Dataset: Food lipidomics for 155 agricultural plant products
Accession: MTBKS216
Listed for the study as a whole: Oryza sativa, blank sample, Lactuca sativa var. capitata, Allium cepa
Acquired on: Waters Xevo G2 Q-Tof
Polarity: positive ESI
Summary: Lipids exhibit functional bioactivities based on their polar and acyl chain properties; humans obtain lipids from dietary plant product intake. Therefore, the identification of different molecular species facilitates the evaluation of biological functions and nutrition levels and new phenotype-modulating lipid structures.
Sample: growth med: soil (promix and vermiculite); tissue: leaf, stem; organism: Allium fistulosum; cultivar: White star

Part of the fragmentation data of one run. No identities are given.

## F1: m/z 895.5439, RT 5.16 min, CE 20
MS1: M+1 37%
{555.2255 <73> 556.2264 <100> 557.2246 <50> 558.2275 <16> 583.2198 <17> 584.2226 <25> 585.2200 <13> 614.2358 <23> 615.2437 <77> 616.2454 <87> 617.2466 <45> 618.2459 <13> 893.5421 <9> 895.5449 <33>}

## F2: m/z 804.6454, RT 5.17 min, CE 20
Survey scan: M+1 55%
{149.1341 <3> 280.2583 <10> 298.2736 <10> 299.2867 <3> 674.6442 <6> 674.6762 <8> 692.6473 <100> 693.6592 <60> 694.6635 <15>}

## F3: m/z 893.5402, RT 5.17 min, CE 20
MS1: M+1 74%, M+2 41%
{481.1864 <4> 555.2231 <100> 556.2258 <52> 557.2254 <24> 582.2056 <4> 583.2176 <25> 584.2204 <13> 585.2219 <6> 614.2367 <38> 615.2418 <86> 616.2444 <47> 617.2444 <19> 893.5400 <38>}

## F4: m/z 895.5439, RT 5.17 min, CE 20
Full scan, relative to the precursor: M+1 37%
{555.2227 <72> 556.2255 <100> 557.2247 <54> 558.2262 <16> 583.2162 <21> 584.2206 <28> 585.2213 <15> 614.2360 <23> 615.2420 <78> 616.2443 <94> 617.2464 <46> 618.2485 <15> 893.5392 <14> 895.5433 <37>}

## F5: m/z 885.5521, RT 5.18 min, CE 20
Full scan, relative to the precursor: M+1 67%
{547.2310 <92> 548.2360 <18> 548.2629 <5> 549.2439 <4> 579.2812 <4> 580.2610 <5> 606.2496 <20> 607.2495 <100> 608.2554 <41> 609.2479 <7> 609.2744 <4> 857.5511 <14> 858.5566 <10> 885.5590 <93>}

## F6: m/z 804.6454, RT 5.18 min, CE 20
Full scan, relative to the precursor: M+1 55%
{262.2474 <7> 280.2770 <12> 298.2757 <3> 299.2849 <4> 394.3759 <4> 692.6074 <7> 692.6557 <100> 693.6396 <38> 693.7023 <11> 694.6879 <6>}

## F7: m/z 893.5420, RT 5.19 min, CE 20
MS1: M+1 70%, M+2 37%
{481.1855 <5> 555.2234 <100> 556.2255 <51> 557.2253 <22> 558.2270 <3> 583.2185 <24> 584.2204 <12> 585.2176 <6> 614.2365 <40> 615.2441 <88> 616.2446 <47> 617.2449 <20> 893.5409 <39>}

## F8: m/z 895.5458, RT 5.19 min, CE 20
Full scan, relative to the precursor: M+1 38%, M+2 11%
{555.2236 <75> 556.2258 <100> 557.2250 <53> 558.2288 <16> 583.2180 <17> 584.2200 <25> 585.2231 <13> 614.2386 <21> 615.2423 <78> 616.2447 <92> 617.2441 <46> 618.2471 <14> 893.5444 <11> 895.5440 <33>}

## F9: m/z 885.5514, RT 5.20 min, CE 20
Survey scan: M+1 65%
{177.0519 <4> 547.2299 <100> 548.2142 <22> 548.2365 <29> 549.2029 <6> 580.2592 <4> 606.2439 <17> 607.2104 <9> 607.2581 <97> 608.2629 <35> 609.2733 <6> 857.5649 <6> 858.5574 <12> 885.5421 <81>}

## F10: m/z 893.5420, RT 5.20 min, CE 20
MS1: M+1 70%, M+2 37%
{481.1873 <4> 555.2241 <100> 556.2279 <50> 557.2256 <23> 558.2285 <3> 582.2109 <3> 583.2188 <26> 584.2211 <13> 585.2207 <6> 614.2377 <47> 615.2444 <96> 616.2456 <51> 617.2444 <21> 893.5441 <42>}

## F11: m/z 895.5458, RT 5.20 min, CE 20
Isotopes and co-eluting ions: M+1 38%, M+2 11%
{555.2245 <79> 556.2261 <97> 557.2260 <54> 558.2284 <16> 583.2177 <20> 584.2209 <29> 585.2216 <15> 614.2370 <21> 615.2428 <82> 616.2452 <100> 617.2460 <54> 618.2478 <16> 893.5403 <13> 895.5467 <36>}

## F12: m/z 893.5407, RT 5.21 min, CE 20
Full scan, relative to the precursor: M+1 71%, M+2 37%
{481.1899 <6> 482.1928 <3> 555.2225 <100> 556.2252 <50> 557.2249 <24> 582.2131 <3> 583.2181 <25> 584.2213 <13> 585.2188 <6> 614.2359 <50> 615.2428 <98> 616.2442 <52> 617.2448 <21> 893.5406 <42>}

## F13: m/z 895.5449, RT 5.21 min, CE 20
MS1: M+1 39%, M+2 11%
{555.2241 <78> 556.2263 <96> 557.2252 <54> 558.2266 <16> 583.2177 <18> 584.2228 <24> 585.2213 <15> 614.2360 <22> 615.2423 <81> 616.2441 <100> 617.2454 <50> 618.2480 <16> 893.5444 <11> 895.5446 <36>}

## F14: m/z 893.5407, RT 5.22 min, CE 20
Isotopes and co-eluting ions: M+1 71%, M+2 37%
{481.1891 <5> 555.2236 <100> 556.2266 <47> 557.2255 <23> 558.2275 <3> 583.2181 <26> 584.2199 <14> 585.2227 <6> 614.2378 <50> 615.2427 <99> 616.2451 <52> 617.2456 <20> 618.2496 <3> 893.5421 <43>}

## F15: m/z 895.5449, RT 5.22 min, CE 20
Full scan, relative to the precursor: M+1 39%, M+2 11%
{555.2242 <77> 556.2272 <96> 557.2264 <51> 558.2275 <17> 583.2208 <19> 584.2219 <28> 585.2188 <14> 614.2371 <24> 615.2419 <82> 616.2450 <100> 617.2438 <54> 618.2477 <13> 893.5417 <11> 895.5455 <34>}

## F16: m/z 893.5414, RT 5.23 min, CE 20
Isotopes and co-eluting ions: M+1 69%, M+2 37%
{481.1861 <6> 482.1885 <3> 555.2232 <98> 556.2259 <51> 557.2261 <22> 583.2182 <25> 584.2228 <13> 585.2197 <6> 614.2373 <51> 615.2430 <100> 616.2458 <54> 617.2448 <21> 893.5403 <42>}

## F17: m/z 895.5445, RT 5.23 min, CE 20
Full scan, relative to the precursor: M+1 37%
{555.2240 <76> 556.2275 <96> 557.2258 <52> 558.2275 <16> 583.2196 <19> 584.2214 <27> 585.2216 <14> 614.2385 <24> 615.2422 <83> 616.2454 <100> 617.2453 <52> 618.2464 <16> 893.5444 <15> 895.5463 <37>}

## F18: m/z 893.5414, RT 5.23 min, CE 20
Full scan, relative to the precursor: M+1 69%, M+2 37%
{481.1867 <5> 482.1916 <4> 555.2252 <98> 556.2275 <51> 557.2250 <25> 558.2295 <4> 583.2184 <26> 584.2209 <13> 585.2225 <6> 614.2383 <51> 615.2436 <100> 616.2444 <55> 617.2448 <23> 893.5419 <41>}

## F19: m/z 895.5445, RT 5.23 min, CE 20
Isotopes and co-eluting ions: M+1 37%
{555.2239 <73> 556.2268 <93> 557.2260 <54> 558.2288 <14> 583.2180 <18> 584.2208 <27> 585.2213 <15> 614.2353 <23> 615.2432 <82> 616.2451 <100> 617.2456 <50> 618.2458 <15> 893.5474 <11> 895.5449 <36>}

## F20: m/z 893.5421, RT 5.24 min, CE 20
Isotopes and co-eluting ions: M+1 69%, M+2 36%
{481.1875 <6> 482.1939 <3> 555.2238 <96> 556.2264 <49> 557.2271 <23> 583.2197 <23> 584.2229 <13> 585.2215 <5> 614.2386 <52> 615.2440 <100> 616.2459 <51> 617.2475 <21> 833.5240 <3> 893.5422 <40>}

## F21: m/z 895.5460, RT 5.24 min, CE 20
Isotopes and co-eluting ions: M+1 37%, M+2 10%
{555.2239 <79> 556.2267 <96> 557.2247 <52> 558.2271 <18> 583.2194 <19> 584.2214 <26> 585.2191 <14> 614.2391 <25> 615.2427 <85> 616.2452 <100> 617.2459 <50> 618.2488 <15> 893.5428 <13> 895.5464 <36>}

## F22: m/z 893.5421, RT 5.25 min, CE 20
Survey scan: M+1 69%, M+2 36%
{481.1880 <6> 482.1870 <4> 555.2237 <100> 556.2263 <52> 557.2260 <23> 582.2112 <4> 583.2189 <24> 584.2216 <13> 585.2223 <5> 614.2370 <54> 615.2431 <98> 616.2448 <51> 617.2448 <21> 893.5427 <42>}

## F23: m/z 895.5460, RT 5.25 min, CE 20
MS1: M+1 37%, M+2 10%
{555.2233 <70> 556.2258 <93> 557.2233 <55> 558.2242 <13> 583.2164 <17> 584.2183 <24> 585.2198 <13> 614.2367 <23> 615.2415 <82> 616.2436 <100> 617.2435 <52> 618.2480 <13> 893.5433 <13> 895.5438 <37>}

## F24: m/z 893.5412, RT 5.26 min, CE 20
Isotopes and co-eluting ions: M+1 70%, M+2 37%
{481.1860 <6> 555.2222 <97> 556.2263 <52> 557.2250 <23> 582.2103 <3> 583.2179 <24> 584.2210 <14> 585.2169 <6> 614.2360 <55> 615.2421 <100> 616.2437 <55> 617.2446 <21> 893.5414 <40>}

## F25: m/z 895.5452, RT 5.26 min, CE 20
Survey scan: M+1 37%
{555.2238 <77> 556.2264 <98> 557.2258 <56> 558.2255 <15> 583.2171 <20> 584.2210 <24> 585.2202 <15> 614.2365 <26> 615.2421 <88> 616.2441 <100> 617.2435 <51> 618.2458 <15> 893.5460 <14> 895.5444 <34>}

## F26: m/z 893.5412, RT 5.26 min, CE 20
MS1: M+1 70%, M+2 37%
{481.1844 <6> 555.2231 <95> 556.2260 <49> 557.2261 <22> 558.2220 <4> 582.2084 <4> 583.2180 <26> 584.2203 <13> 585.2193 <6> 614.2367 <55> 615.2416 <100> 616.2437 <53> 617.2433 <21> 893.5399 <41>}

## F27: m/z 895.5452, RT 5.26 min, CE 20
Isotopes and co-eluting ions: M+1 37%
{555.2234 <68> 556.2267 <91> 557.2243 <52> 558.2259 <14> 583.2181 <19> 584.2211 <22> 585.2184 <11> 614.2369 <24> 615.2432 <79> 616.2446 <100> 617.2424 <49> 618.2452 <14> 893.5428 <14> 895.5461 <36>}

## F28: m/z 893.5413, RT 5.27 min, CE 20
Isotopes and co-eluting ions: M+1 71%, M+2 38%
{481.1889 <6> 482.1904 <4> 555.2241 <93> 556.2261 <50> 557.2250 <22> 582.2082 <4> 583.2167 <25> 584.2203 <14> 585.2205 <6> 614.2368 <56> 615.2432 <100> 616.2448 <53> 617.2423 <21> 893.5414 <44>}

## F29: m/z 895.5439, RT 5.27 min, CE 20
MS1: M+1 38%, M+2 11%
{555.2233 <74> 556.2258 <98> 557.2243 <54> 558.2241 <17> 583.2166 <17> 584.2198 <24> 585.2184 <15> 614.2372 <25> 615.2419 <85> 616.2440 <100> 617.2443 <50> 618.2449 <13> 893.5410 <11> 895.5453 <36>}

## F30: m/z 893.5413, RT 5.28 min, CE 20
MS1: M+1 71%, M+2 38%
{481.1890 <6> 482.1916 <4> 555.2238 <94> 556.2266 <49> 557.2260 <23> 583.2181 <24> 584.2200 <12> 585.2146 <6> 614.2372 <58> 615.2422 <100> 616.2450 <55> 617.2453 <22> 893.5412 <46>}

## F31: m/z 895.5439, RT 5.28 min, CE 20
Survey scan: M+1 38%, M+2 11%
{555.2219 <65> 556.2252 <87> 557.2243 <51> 558.2275 <16> 583.2203 <17> 584.2218 <24> 585.2196 <14> 614.2358 <21> 615.2432 <81> 616.2446 <100> 617.2463 <47> 618.2462 <12> 893.5432 <10> 895.5442 <33>}

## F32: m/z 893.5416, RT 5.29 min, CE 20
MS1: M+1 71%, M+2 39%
{481.1858 <6> 482.1893 <4> 555.2224 <90> 556.2256 <48> 557.2254 <23> 583.2179 <25> 584.2205 <12> 585.2191 <5> 614.2375 <58> 615.2429 <100> 616.2437 <55> 617.2451 <22> 893.5421 <43>}

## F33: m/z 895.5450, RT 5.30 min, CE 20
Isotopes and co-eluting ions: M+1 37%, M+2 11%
{555.2226 <73> 556.2269 <85> 557.2233 <49> 558.2269 <14> 583.2233 <18> 584.2208 <21> 585.2184 <12> 614.2396 <18> 615.2442 <78> 616.2432 <100> 617.2447 <49> 618.2491 <19> 893.5342 <15> 895.5470 <39>}

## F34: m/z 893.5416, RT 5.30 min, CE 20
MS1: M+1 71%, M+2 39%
{481.1854 <6> 555.2231 <99> 556.2272 <51> 557.2242 <24> 583.2183 <22> 584.2203 <14> 585.2013 <3> 585.2321 <4> 614.2371 <59> 615.2429 <100> 616.2448 <55> 617.2450 <21> 893.5429 <46>}

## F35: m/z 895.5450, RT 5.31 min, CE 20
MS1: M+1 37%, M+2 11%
{555.2246 <64> 556.2247 <92> 557.2249 <45> 558.2314 <17> 583.2184 <18> 584.2228 <19> 585.2148 <11> 614.2380 <20> 615.2427 <78> 616.2475 <100> 617.2447 <57> 618.2416 <12> 893.5453 <10> 895.5428 <37>}

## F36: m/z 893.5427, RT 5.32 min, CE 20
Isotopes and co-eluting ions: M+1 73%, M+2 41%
{481.1866 <5> 555.2240 <100> 556.2257 <48> 557.2256 <19> 583.2193 <19> 584.2267 <9> 585.2235 <5> 614.2377 <62> 615.2449 <96> 616.2467 <51> 617.2474 <19> 893.5435 <40>}

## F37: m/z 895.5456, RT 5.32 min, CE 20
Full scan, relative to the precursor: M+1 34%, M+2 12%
{555.2245 <68> 556.2266 <100> 557.2256 <53> 558.2269 <12> 583.2078 <8> 583.2303 <14> 584.2236 <20> 614.2325 <20> 615.2430 <79> 616.2433 <100> 617.2429 <50> 618.2437 <9> 893.5400 <12> 895.5382 <23>}

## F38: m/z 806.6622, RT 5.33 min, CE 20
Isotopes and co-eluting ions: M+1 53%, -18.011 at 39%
{282.2720 <7> 282.2883 <7> 283.2808 <6> 300.2874 <5> 300.3011 <3> 676.6522 <3> 694.6691 <100> 695.6777 <46> 696.6267 <7> 696.6790 <9> 696.7209 <3>}

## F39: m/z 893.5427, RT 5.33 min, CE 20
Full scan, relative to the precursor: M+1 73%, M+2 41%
{481.1794 <7> 555.2255 <100> 556.2259 <46> 557.2256 <18> 583.2112 <17> 583.2354 <14> 584.2203 <15> 614.2353 <59> 615.1092 <7> 615.2442 <100> 616.2383 <38> 616.2628 <16> 617.2448 <22> 893.5406 <51>}

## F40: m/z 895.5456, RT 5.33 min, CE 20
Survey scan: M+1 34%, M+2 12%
{555.2228 <61> 556.2191 <80> 557.2252 <55> 558.2311 <9> 583.2150 <13> 584.2069 <17> 584.2289 <13> 585.2356 <10> 614.2144 <12> 614.2421 <12> 615.2495 <69> 616.2465 <100> 617.2445 <40> 895.5521 <29>}

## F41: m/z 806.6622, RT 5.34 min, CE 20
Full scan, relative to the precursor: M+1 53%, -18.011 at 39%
{252.2517 <3> 264.2659 <4> 282.2762 <19> 282.2883 <7> 300.2795 <8> 300.2917 <9> 676.6664 <4> 677.6525 <4> 694.6351 <27> 694.6825 <100> 695.6653 <58> 695.7025 <12> 696.7042 <6> 697.6825 <4>}

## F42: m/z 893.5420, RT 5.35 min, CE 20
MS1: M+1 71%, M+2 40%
{481.1891 <7> 555.2214 <100> 556.2193 <36> 556.2436 <15> 557.2233 <21> 582.2064 <5> 583.2097 <21> 583.2432 <7> 584.2227 <15> 614.2422 <64> 615.2402 <88> 616.2439 <52> 617.2510 <26> 893.5372 <32>}

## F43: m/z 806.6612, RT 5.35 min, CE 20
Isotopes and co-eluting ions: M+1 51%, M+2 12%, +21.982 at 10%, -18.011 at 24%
{177.1744 <4> 243.9938 <4> 264.2740 <5> 282.2761 <19> 283.2906 <3> 300.2790 <4> 300.2977 <9> 694.6711 <100> 695.6683 <27> 695.6902 <19> 696.6581 <8>}

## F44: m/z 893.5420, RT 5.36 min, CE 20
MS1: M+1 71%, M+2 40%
{555.2224 <64> 556.2218 <40> 557.2289 <18> 583.2188 <12> 584.2383 <6> 585.2125 <4> 614.2346 <33> 614.2641 <7> 615.2469 <100> 616.2239 <21> 616.2551 <29> 617.2206 <3> 617.2504 <10> 893.5348 <42>}

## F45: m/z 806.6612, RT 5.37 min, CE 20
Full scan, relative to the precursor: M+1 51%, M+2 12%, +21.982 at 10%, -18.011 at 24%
{264.2603 <8> 265.2514 <10> 282.2762 <12> 300.2784 <11> 300.2913 <5> 676.6507 <8> 694.6605 <100> 695.6129 <5> 695.6733 <56> 696.6951 <14>}

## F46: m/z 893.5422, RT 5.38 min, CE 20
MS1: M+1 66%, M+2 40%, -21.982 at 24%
{555.2207 <95> 556.2271 <44> 557.2251 <15> 583.2204 <22> 584.2235 <12> 585.2280 <5> 614.2225 <23> 614.2498 <23> 615.2372 <100> 616.2332 <34> 616.2540 <25> 617.2442 <23> 618.2330 <4> 893.5413 <48>}

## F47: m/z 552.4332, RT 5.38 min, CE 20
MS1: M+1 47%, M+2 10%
{105.0708 <59> 119.0830 <38> 123.1105 <66> 131.0898 <37> 133.1005 <85> 134.0914 <44> 155.0876 <100> 158.1102 <64> 173.1287 <46> 186.1253 <48> 208.1294 <43> 209.1359 <44> 211.1491 <55> 460.3608 <36>}

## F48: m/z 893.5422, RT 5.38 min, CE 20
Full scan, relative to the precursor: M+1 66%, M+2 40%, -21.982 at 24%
{539.2294 <6> 555.2258 <77> 556.2245 <41> 556.2430 <15> 557.2145 <20> 557.2380 <11> 583.2133 <15> 584.2158 <7> 585.2360 <8> 614.2351 <44> 615.2391 <100> 616.2419 <43> 617.2493 <15> 893.5437 <27>}

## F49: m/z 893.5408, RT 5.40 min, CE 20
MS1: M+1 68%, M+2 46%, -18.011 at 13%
{539.2137 <5> 555.2254 <69> 556.2168 <51> 557.2137 <9> 557.2507 <6> 582.1934 <5> 583.2150 <15> 584.2078 <5> 584.2517 <5> 585.2241 <9> 614.2355 <31> 615.2399 <100> 616.2411 <39> 617.2442 <12>}

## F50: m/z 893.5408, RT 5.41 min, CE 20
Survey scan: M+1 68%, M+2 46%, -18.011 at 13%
{555.2219 <82> 556.2026 <15> 556.2259 <53> 583.2228 <20> 584.2307 <12> 614.2208 <18> 614.2510 <15> 615.2403 <100> 616.2005 <10> 616.2450 <49> 616.2666 <19> 617.2535 <11> 622.6148 <18> 893.5364 <44>}

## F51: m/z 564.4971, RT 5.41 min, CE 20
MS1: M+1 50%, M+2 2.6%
{119.0472 <4> 119.0557 <4> 151.0760 <100> 152.0698 <4> 152.0806 <3>}

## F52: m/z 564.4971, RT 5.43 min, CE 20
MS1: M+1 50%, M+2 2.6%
{151.0762 <100> 152.0786 <8> 211.1488 <3>}

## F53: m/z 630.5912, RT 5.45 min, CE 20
{105.0642 <8> 121.0303 <7> 121.0654 <87> 121.0763 <14> 138.0813 <5> 138.0921 <29> 138.1021 <5> 139.0943 <12> 145.0966 <5> 440.4848 <7> 572.5446 <100> 573.5105 <9> 573.5405 <20> 573.5704 <12>}

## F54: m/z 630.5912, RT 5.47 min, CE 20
{121.0571 <78> 121.0658 <59> 122.0723 <14> 123.1201 <7> 138.0886 <45> 138.0960 <73> 139.0975 <9> 540.9627 <7> 572.4808 <8> 572.5241 <73> 572.5483 <100> 573.4777 <7> 573.5239 <30> 573.5518 <61>}

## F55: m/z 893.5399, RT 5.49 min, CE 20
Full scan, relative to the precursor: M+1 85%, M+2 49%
{481.1911 <4> 555.2238 <77> 556.2249 <45> 557.2113 <10> 557.2322 <10> 583.2099 <3> 614.2344 <85> 615.2408 <100> 616.2434 <44> 617.2380 <11>}

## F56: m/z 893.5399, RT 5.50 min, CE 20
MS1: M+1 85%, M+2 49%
{481.1885 <6> 482.1918 <3> 555.2245 <75> 556.2267 <36> 557.2221 <14> 614.2374 <97> 615.2434 <100> 616.2418 <47> 617.2430 <13> 893.5436 <23>}

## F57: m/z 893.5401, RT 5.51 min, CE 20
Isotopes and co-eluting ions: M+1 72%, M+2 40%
{481.1893 <6> 482.1981 <3> 555.2233 <72> 556.2271 <34> 557.2264 <17> 583.2172 <3> 614.2365 <100> 615.2410 <91> 616.2414 <48> 617.2482 <13> 893.5424 <18>}

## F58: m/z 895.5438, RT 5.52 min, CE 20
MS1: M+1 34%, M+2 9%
{481.1889 <6> 482.1942 <7> 555.2235 <46> 556.2253 <63> 557.2228 <41> 558.2282 <9> 614.2393 <55> 615.2410 <100> 616.2426 <82> 617.2381 <34> 618.2462 <8> 893.5380 <6> 895.5464 <14>}

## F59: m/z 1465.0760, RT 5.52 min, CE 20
{614.2358 <27> 615.2423 <50> 616.2502 <12> 892.5366 <26> 893.5439 <100> 894.5408 <57> 895.5408 <13> 1465.0782 <8>}

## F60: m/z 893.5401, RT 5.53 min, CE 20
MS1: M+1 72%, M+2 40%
{481.1884 <6> 482.1896 <4> 555.2224 <66> 556.2276 <33> 557.2267 <13> 614.2374 <100> 615.2405 <93> 616.2417 <46> 617.2408 <15> 893.5400 <20>}

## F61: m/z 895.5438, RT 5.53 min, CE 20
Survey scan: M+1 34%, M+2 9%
{481.1836 <5> 482.1935 <4> 555.2244 <38> 556.2267 <52> 557.2255 <30> 558.2289 <7> 614.2358 <46> 615.2410 <100> 616.2394 <76> 617.2407 <30> 618.2473 <8> 893.5351 <5> 895.5504 <12>}

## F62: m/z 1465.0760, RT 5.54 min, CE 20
{614.2308 <24> 615.2238 <13> 615.2477 <28> 615.2714 <7> 616.2394 <14> 617.2366 <4> 876.8893 <4> 892.5079 <11> 892.5415 <25> 893.5363 <100> 894.5101 <17> 894.5466 <46> 895.5267 <11> 895.5657 <6>}

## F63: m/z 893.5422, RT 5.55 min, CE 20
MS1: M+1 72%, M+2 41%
{481.1862 <7> 482.1878 <5> 555.2244 <63> 556.2288 <35> 557.2266 <15> 614.2374 <100> 615.2429 <89> 616.2418 <44> 617.2448 <13> 893.5392 <18>}

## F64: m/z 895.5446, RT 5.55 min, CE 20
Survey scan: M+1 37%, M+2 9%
{481.1883 <5> 482.1911 <5> 555.2246 <45> 556.2276 <56> 557.2244 <31> 558.2270 <9> 614.2347 <46> 615.2407 <100> 616.2438 <80> 617.2465 <38> 618.2544 <11> 893.5391 <4> 895.5564 <13>}

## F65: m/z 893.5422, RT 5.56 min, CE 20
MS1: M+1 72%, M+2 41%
{481.1892 <7> 482.1863 <3> 555.2239 <59> 556.2286 <31> 557.2258 <14> 614.2377 <100> 615.2421 <89> 616.2429 <44> 617.2415 <12> 893.5399 <22>}

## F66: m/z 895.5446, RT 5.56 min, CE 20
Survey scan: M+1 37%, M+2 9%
{482.1965 <5> 555.2214 <36> 556.2275 <53> 557.2204 <22> 557.2405 <8> 558.2270 <9> 558.2543 <3> 614.2386 <42> 615.2406 <100> 616.2411 <74> 617.2446 <32> 618.2531 <5> 895.5454 <10>}

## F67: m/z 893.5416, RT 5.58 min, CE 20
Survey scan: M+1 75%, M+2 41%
{481.1881 <8> 482.1957 <3> 555.2258 <66> 556.2299 <31> 557.2234 <13> 614.2365 <100> 615.2424 <95> 616.2415 <41> 616.2650 <13> 617.2424 <16> 893.5381 <21>}

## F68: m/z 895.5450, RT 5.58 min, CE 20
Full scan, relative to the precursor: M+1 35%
{481.1892 <5> 482.1989 <3> 555.2214 <39> 556.2268 <55> 557.2279 <24> 558.2264 <10> 583.2186 <5> 614.2355 <43> 615.2402 <100> 616.2424 <92> 617.2388 <40> 618.2354 <9> 893.5392 <3> 895.5489 <17>}

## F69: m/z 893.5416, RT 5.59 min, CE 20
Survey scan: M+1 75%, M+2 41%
{481.1865 <5> 482.1855 <6> 555.2221 <57> 556.2253 <25> 557.2194 <9> 557.2379 <3> 583.2104 <5> 614.2350 <100> 615.2374 <79> 616.2394 <49> 617.2345 <10> 617.2628 <4> 893.5408 <17>}

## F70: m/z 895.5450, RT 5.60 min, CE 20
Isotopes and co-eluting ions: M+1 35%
{386.3674 <4> 481.1735 <4> 482.1689 <8> 502.8140 <4> 555.2245 <45> 556.2283 <62> 557.2245 <32> 558.2281 <4> 584.1991 <4> 614.2352 <45> 615.2371 <89> 616.2401 <100> 617.2405 <28> 618.2281 <4>}

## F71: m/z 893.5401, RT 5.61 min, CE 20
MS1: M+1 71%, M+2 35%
{481.1767 <7> 482.1860 <5> 555.2239 <59> 556.2254 <33> 557.2234 <11> 584.2056 <5> 614.2369 <98> 615.2390 <100> 616.2438 <38> 616.2822 <12> 617.2327 <11> 617.2591 <5> 854.7051 <3> 893.5308 <21>}

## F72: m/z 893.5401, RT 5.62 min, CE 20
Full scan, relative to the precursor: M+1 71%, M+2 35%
{482.1943 <3> 555.2123 <29> 555.2339 <18> 556.2288 <32> 557.2231 <14> 587.2539 <3> 614.2349 <100> 615.2429 <87> 616.2091 <5> 616.2493 <43> 617.2168 <5> 617.2595 <11> 618.2277 <4> 893.5381 <21>}

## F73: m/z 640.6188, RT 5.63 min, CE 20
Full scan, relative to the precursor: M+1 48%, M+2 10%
{111.1145 <29> 264.2718 <50> 265.2542 <28> 265.2750 <34> 282.2786 <63> 300.2743 <58> 300.2988 <20> 340.3631 <27> 604.5518 <35> 605.5942 <34> 622.5912 <100> 622.6193 <91> 623.6149 <75> 624.6257 <23>}

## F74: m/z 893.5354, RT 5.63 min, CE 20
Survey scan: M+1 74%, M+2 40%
{481.1814 <7> 482.1863 <8> 555.2214 <52> 556.2084 <10> 556.2274 <28> 557.2335 <13> 583.2248 <8> 614.2166 <51> 614.2419 <81> 615.2393 <100> 616.2327 <44> 616.2662 <19> 617.2307 <10> 893.5345 <25>}

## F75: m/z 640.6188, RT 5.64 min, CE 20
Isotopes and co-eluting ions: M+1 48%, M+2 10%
{264.2672 <78> 265.2352 <17> 265.2738 <16> 270.2877 <25> 282.2697 <26> 282.2822 <45> 300.2849 <33> 318.2985 <38> 622.6022 <100> 622.6358 <60> 623.5898 <16> 623.6162 <45> 624.6336 <27> 640.6241 <64>}

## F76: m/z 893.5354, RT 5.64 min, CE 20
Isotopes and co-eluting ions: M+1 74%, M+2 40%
{480.5261 <3> 555.2211 <51> 555.2551 <8> 556.2295 <28> 556.2492 <7> 557.2251 <14> 583.2190 <8> 585.2328 <4> 614.1925 <7> 614.2368 <87> 615.2391 <100> 616.2429 <44> 617.2423 <10> 893.5383 <17>}

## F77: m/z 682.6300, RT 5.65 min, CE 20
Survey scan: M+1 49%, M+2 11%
{107.0863 <6> 161.1309 <7> 165.0908 <7> 262.2495 <48> 280.2525 <12> 280.2682 <21> 281.2549 <6> 298.2713 <7> 384.3901 <8> 646.5807 <6> 664.6230 <100> 665.6242 <46> 666.6202 <8> 682.6372 <37>}

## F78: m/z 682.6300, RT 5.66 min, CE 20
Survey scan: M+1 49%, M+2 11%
{262.1653 <10> 262.2525 <55> 262.2633 <13> 263.2480 <15> 280.2601 <50> 280.2740 <25> 298.2786 <19> 374.0632 <28> 628.5773 <11> 646.5974 <15> 664.5968 <51> 664.6281 <100> 665.5972 <20> 665.6289 <68>}

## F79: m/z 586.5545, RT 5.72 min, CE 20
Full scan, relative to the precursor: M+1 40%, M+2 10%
{121.0661 <100> 122.0741 <10> 138.0876 <38> 138.0998 <19> 139.0849 <16> 568.3968 <3> 575.3943 <3> 586.5568 <94>}

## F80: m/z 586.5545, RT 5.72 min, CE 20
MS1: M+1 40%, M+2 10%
{121.0661 <76> 122.0691 <19> 138.0536 <3> 138.0917 <44> 139.0962 <8> 140.0934 <3> 308.8438 <4> 493.5240 <3> 586.5535 <100>}

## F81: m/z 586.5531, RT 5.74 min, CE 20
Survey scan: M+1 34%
{121.0543 <34> 121.0656 <100> 122.0704 <8> 138.0947 <57> 586.5504 <82>}

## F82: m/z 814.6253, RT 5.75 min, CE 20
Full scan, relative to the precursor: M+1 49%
{184.0725 <9> 397.3766 <9> 397.4008 <3> 673.6073 <100> 674.6133 <58> 675.6217 <13> 680.9546 <13> 687.6206 <32> 688.6168 <7> 688.6476 <8> 814.6196 <5>}

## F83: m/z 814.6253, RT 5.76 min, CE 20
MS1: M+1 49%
{123.1255 <3> 184.0727 <7> 644.7620 <6> 673.6083 <100> 674.6149 <58> 675.6122 <8> 676.5947 <4> 687.6277 <38> 688.6376 <12> 814.6226 <6>}

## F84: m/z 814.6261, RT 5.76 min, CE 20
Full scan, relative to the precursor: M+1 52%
{109.1012 <4> 134.1094 <3> 184.0692 <19> 397.3852 <8> 673.6064 <100> 673.6378 <25> 674.5623 <7> 674.6125 <62> 675.6066 <7> 675.6305 <8> 687.5804 <8> 687.6377 <38> 688.6273 <6> 814.6253 <9>}

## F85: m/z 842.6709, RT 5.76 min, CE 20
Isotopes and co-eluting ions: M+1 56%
{147.1160 <10> 179.1790 <7> 184.0737 <100> 185.0762 <9> 243.2015 <8> 243.2180 <5> 247.2408 <6> 274.2686 <5> 275.2817 <6> 383.3664 <79> 384.3718 <14> 385.3737 <6> 659.5609 <5> 659.6155 <10>}

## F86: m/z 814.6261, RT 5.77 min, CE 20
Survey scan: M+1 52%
{109.1037 <5> 184.0733 <6> 673.6042 <100> 674.6082 <51> 675.5737 <4> 675.6158 <17> 687.5890 <5> 687.6299 <17> 688.6308 <10> 814.6365 <11>}

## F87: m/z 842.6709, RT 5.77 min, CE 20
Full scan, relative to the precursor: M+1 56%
{123.1143 <20> 147.1195 <6> 161.1281 <8> 163.1405 <7> 184.0734 <100> 185.0757 <6> 203.1626 <11> 243.1922 <5> 301.2993 <6> 383.3671 <88> 384.3630 <15> 384.3918 <4> 659.5679 <5> 659.6107 <6>}

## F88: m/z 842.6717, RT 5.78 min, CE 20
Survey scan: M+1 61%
{135.1143 <5> 147.1135 <4> 149.1275 <9> 161.1288 <6> 163.1461 <9> 175.1506 <7> 184.0736 <100> 257.2256 <7> 383.3690 <86> 383.3965 <5> 384.3730 <30> 397.3937 <5> 425.2900 <6> 659.5793 <8>}

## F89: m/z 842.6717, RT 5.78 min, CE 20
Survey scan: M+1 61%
{147.1148 <12> 175.1495 <8> 184.0621 <25> 184.0754 <84> 233.2359 <6> 243.0124 <9> 243.2046 <5> 247.2426 <6> 257.2237 <5> 299.2677 <5> 353.2323 <6> 383.3699 <100> 384.3777 <25> 659.5986 <6>}

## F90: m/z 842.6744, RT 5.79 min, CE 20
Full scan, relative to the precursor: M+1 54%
{147.1246 <5> 161.1369 <4> 175.1478 <5> 179.1875 <5> 184.0719 <100> 185.0791 <19> 189.1647 <4> 243.2128 <4> 258.2256 <4> 383.3683 <91> 384.3631 <16> 386.8148 <4> 407.2800 <3> 425.2697 <18>}

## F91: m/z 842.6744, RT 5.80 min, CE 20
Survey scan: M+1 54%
{135.1163 <6> 161.1298 <12> 175.1581 <11> 184.0746 <100> 215.1836 <6> 285.2477 <5> 299.2843 <8> 383.3649 <86> 383.3788 <32> 384.3496 <8> 384.3708 <31> 384.3994 <5> 659.5989 <10> 730.6896 <6>}
